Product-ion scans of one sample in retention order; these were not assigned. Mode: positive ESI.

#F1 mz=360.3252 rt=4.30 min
{59.0630, 1};{77.0439, 1};{85.0264, 2};{88.1138, 9};{105.0316, 10};{132.1363, 1};{163.0764, 47};{163.1065, 2};
{163.1517, 2};{214.9475, 5};{239.2565, 3};{325.1995, 2};{325.2212, 2};{343.1010, 4};{343.1601, 16};{343.2301, 2};
{360.3233, 100}

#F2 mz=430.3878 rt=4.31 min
{81.0744, 1};{88.1148, 4};{98.0985, 2};{100.1119, 1};{102.1290, 3};{111.0457, 1};{114.0939, 1};{156.1412, 5};
{174.1504, 14};{297.2775, 12};{311.3016, 1};{384.3261, 4};{384.3559, 1};{395.2793, 1};{395.3017, 1};{395.3402, 1};
{395.3590, 1};{412.3720, 1};{413.3096, 1};{413.3733, 4};{430.3876, 100}

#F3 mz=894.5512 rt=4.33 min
{184.0735, 10};{503.4527, 4};{504.4586, 5};{563.4214, 1};{709.4814, 3};{876.5522, 34};{890.1110, 1};{894.5593, 100}

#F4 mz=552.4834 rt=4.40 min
{88.1134, 1};{89.0622, 3};{100.1130, 1};{102.1294, 1};{133.0847, 3};{283.1793, 7};{317.1153, 2};{318.1089, 2};
{323.2257, 1};{341.3445, 5};{355.0712, 2};{371.1092, 3};{413.2681, 1};{491.2538, 1};{492.3024, 1};{494.4043, 3};
{517.3962, 2};{517.4283, 1};{534.3596, 2};{535.4100, 1};{535.4490, 43};{535.5040, 4};{552.4823, 100}

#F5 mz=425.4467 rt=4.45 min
{88.0773, 7};{88.1135, 100};{240.1558, 3};{365.3091, 2};{425.4476, 25}

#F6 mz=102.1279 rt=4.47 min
{58.0674, 3};{60.0477, 59};{60.0845, 33};{102.1297, 100}

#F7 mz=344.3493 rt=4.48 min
{88.1113, 3};{89.0625, 2};{98.9840, 13};{133.0854, 4};{152.0625, 4};{174.9917, 12};{215.0244, 6};{229.0974, 2};
{233.0322, 4};{250.9992, 11};{251.0449, 3};{284.2852, 2};{327.0117, 26};{327.0777, 80};{327.2034, 17};{344.3492, 100}

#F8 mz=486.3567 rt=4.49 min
{88.1138, 32};{95.0858, 4};{428.2692, 3};{486.3571, 100}

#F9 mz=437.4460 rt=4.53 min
{55.0567, 2};{83.0868, 11};{88.1141, 9};{100.1133, 100};{149.0243, 17};{150.0266, 7};{167.0320, 3};{168.0393, 2};
{210.1835, 2};{256.9559, 3};{279.1577, 4};{377.2903, 6};{392.2851, 19};{420.3263, 7};{437.4483, 85}

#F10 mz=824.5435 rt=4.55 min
{184.0733, 6};{185.0803, 1};{341.3040, 2};{625.4817, 1};{637.5255, 1};{647.5059, 1};{665.5085, 29};{683.5211, 7};
{748.4933, 1};{763.4673, 2};{788.5178, 9};{803.9799, 1};{805.5507, 1};{806.5466, 45};{821.9116, 1};{824.5461, 100}

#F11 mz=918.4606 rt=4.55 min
{223.9748, 1};{503.1861, 48};{590.2123, 1};{695.4934, 2};{733.4586, 2};{831.4183, 20};{918.4620, 100}

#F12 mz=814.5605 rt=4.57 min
{125.0011, 1};{184.0724, 15};{341.3045, 1};{341.3213, 1};{395.3138, 2};{629.4198, 1};{629.5457, 2};{655.4548, 1};
{655.4830, 3};{673.4998, 5};{699.5369, 1};{726.4578, 2};{754.4965, 1};{755.4785, 1};{756.5483, 1};{778.4767, 1};
{778.5087, 1};{778.5205, 1};{778.5370, 1};{779.5605, 1};{780.5547, 10};{796.4810, 1};{796.5455, 15};{814.5509, 100}

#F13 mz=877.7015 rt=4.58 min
{184.0751, 100};{185.0726, 13};{503.1905, 7};{598.4861, 8};{600.4888, 15};{736.4703, 42};{790.6098, 35};{817.5608, 26};
{818.4661, 26};{859.5175, 36};{866.6256, 18}

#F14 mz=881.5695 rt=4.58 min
{385.2733, 2};{386.2771, 2};{695.5028, 18};{696.5046, 100}

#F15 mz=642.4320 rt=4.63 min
{59.0646, 2};{95.0826, 2};{105.0716, 9};{109.1029, 2};{111.0463, 2};{129.0562, 4};{239.2380, 24};{341.2731, 2};
{367.2811, 3};{385.2949, 69};{487.3419, 43};{501.3330, 3};{505.3533, 100};{625.4077, 78};{642.4367, 93}

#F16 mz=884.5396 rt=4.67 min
{695.5030, 14};{697.5172, 8};{698.5173, 15};{699.5225, 75};{867.5295, 3};{884.5319, 100}

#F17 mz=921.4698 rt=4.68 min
{503.1811, 3};{503.4513, 2};{504.1905, 5};{505.1999, 31};{506.2036, 25};{516.1923, 1};{612.2112, 1};{697.5077, 1};
{720.4728, 2};{738.4882, 1};{802.4725, 3};{833.4356, 2};{833.4723, 2};{834.4413, 20};{834.5880, 1};{844.4850, 1};
{845.5339, 1};{861.4935, 1};{861.5439, 1};{861.5736, 2};{862.4829, 5};{862.5337, 1};{863.5811, 2};{886.5559, 1};
{902.4971, 2};{903.5961, 1};{904.5429, 1};{921.4781, 100}

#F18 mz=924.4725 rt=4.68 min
{184.0721, 2};{505.4743, 1};{506.4836, 1};{509.1968, 2};{596.2370, 2};{647.5025, 28};{695.4907, 1};{696.5125, 1};
{837.4380, 18};{848.5648, 2};{848.5953, 1};{866.5866, 13};{866.6434, 1};{907.5059, 2};{907.5339, 5};{921.5203, 1};
{921.6317, 1};{924.4667, 100}

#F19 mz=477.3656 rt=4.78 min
{59.0632, 47};{86.0986, 1};{88.1127, 2};{403.1891, 1};{460.2922, 2};{477.3708, 100}

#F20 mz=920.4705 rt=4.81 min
{503.1832, 4};{504.1896, 2};{505.2029, 57};{643.5204, 1};{833.4436, 23};{920.4747, 100}

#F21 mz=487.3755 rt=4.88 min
{57.0728, 2};{85.1040, 2};{88.1102, 1};{88.1181, 3};{89.1195, 2};{97.0774, 8};{165.0899, 15};{165.1068, 2};
{167.0682, 1};{175.0767, 1};{177.0891, 9};{189.0890, 2};{189.1322, 1};{191.1074, 2};{201.1319, 2};{203.1061, 11};
{205.1198, 1};{213.1306, 3};{219.1406, 1};{231.1399, 4};{321.1693, 1};{427.3432, 12};{427.3622, 29};{445.3689, 28};
{457.3634, 1};{469.3737, 5};{485.8283, 3};{487.3739, 100}

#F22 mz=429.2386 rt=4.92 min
{59.0658, 2};{83.0840, 1};{88.1138, 5};{89.1146, 1};{100.1096, 1};{101.1201, 1};{102.1267, 3};{103.1337, 1};
{121.0622, 1};{165.0919, 3};{177.0899, 1};{181.0809, 1};{184.0970, 1};{272.1454, 1};{309.0370, 1};{309.0643, 1};
{314.8452, 1};{342.1888, 2};{369.0665, 2};{383.3162, 2};{383.3297, 6};{401.3409, 3};{401.3494, 2};{411.3541, 3};
{412.2019, 2};{412.2764, 2};{412.3350, 1};{429.2403, 100}

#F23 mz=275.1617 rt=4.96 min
{88.1151, 26};{113.9507, 67};{129.0701, 12};{131.0790, 23};{131.9657, 35};{154.9788, 100};{155.9708, 13};{157.0629, 9};
{173.0784, 4};{174.0109, 9};{215.0348, 15};{215.0509, 10};{217.1184, 15};{256.9676, 65};{258.1526, 11}

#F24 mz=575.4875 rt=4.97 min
{280.1613, 3};{292.1997, 6};{540.4238, 7};{558.4651, 100}

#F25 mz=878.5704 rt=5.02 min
{184.0719, 8};{313.2730, 2};{314.2769, 2};{599.5022, 10};{600.5062, 19};{601.5082, 50};{623.4948, 1};{820.5598, 2};
{861.5323, 11};{861.5886, 1};{878.5650, 100}

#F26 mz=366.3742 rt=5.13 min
{88.1135, 25};{100.1141, 2};{139.0137, 1};{144.1414, 1};{149.0216, 1};{195.1176, 1};{201.0461, 7};{279.0934, 44};
{282.1835, 3};{283.1611, 1};{283.1837, 1};{284.2965, 41};{324.2028, 1};{331.2523, 2};{348.1836, 1};{349.2128, 1};
{349.2947, 1};{366.3734, 100}

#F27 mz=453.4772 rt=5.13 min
{59.0602, 7};{59.0687, 6};{60.0643, 6};{84.0823, 7};{88.1133, 73};{88.1234, 11};{102.1302, 39};{103.1386, 7};
{121.0998, 3};{140.1108, 3};{239.1465, 11};{240.1658, 8};{266.2063, 16};{341.1469, 4};{352.3501, 20};{354.3696, 27};
{381.1696, 14};{453.4811, 100}

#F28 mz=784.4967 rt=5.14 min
{184.0725, 2};{313.2747, 7};{599.5012, 87};{643.4694, 34};{726.5070, 6};{784.5046, 100}

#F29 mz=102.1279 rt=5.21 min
{58.0683, 2};{60.0475, 49};{60.0841, 35};{74.1007, 1};{102.1294, 100}

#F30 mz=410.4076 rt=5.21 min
{59.0643, 30};{71.0855, 2};{84.0847, 4};{88.1140, 26};{100.1137, 9};{102.1254, 3};{113.1343, 5};{114.1365, 11};
{149.0226, 97};{150.0243, 87};{151.0307, 46};{167.0368, 9};{168.0347, 14};{169.0315, 4};{169.0443, 4};{198.1039, 4};
{235.0985, 9};{246.1022, 2};{280.1659, 25};{281.1683, 7};{352.3624, 11};{393.2378, 6};{393.2940, 100};{393.3321, 11};
{393.3758, 21};{410.4134, 36}

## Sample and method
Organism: Mus musculus
This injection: genotype: db/m; enos background: +/+; material: retina; health: control
Title: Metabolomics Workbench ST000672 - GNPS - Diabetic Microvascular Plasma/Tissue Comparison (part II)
